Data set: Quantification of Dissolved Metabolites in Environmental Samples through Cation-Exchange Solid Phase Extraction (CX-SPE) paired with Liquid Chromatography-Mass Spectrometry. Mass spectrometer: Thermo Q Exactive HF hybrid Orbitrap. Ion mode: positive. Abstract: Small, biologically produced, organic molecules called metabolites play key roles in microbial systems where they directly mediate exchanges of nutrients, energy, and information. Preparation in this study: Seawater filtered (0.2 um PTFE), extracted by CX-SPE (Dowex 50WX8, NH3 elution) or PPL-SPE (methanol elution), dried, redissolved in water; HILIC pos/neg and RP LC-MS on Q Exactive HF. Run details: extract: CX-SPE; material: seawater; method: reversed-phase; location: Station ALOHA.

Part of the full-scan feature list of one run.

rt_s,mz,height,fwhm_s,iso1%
489,208.170,9.0e4,5,-
489,275.128,2.9e5,3,20
489,285.149,1.5e5,5,-
489,263.128,1.1e5,5,-
489,220.596,1.0e5,3,-
489,295.227,8.5e4,6,-
489,241.122,8.3e4,5,-
491,310.238,5.9e5,3,17
491,201.091,1.7e5,7,-
491,188.563,4.7e5,5,-
491,267.138,2.8e5,4,19
491,199.169,1.1e5,3,-
491,237.131,2.1e5,4,-
492,191.107,4.0e5,3,13
492,433.147,1.4e5,5,-
492,274.217,9.0e4,5,-
492,331.248,1.5e5,5,21
492,181.090,1.5e5,23,-
492,315.149,9.6e4,5,-
492,125.038,1.5e5,283,-
492,187.546,1.5e5,3,-
493,273.112,1.4e5,6,-
493,312.253,1.2e5,13,29
493,200.570,3.1e5,3,29
493,221.084,2.5e5,3,-
493,440.153,1.8e5,3,31
493,468.184,1.4e5,4,33
493,266.212,1.0e5,3,-
494,229.573,1.1e5,3,-
494,257.081,1.0e5,4,-
494,350.142,9.3e4,5,-
494,297.112,4.1e5,3,23
494,279.102,3.6e5,3,19
494,251.107,1.3e5,3,-
494,423.126,8.2e4,3,-
495,301.144,1.3e5,12,-
495,167.999,1.0e5,196,-
495,269.118,9.8e4,4,-
495,323.204,2.6e5,4,20
495,124.041,1.2e5,9,-
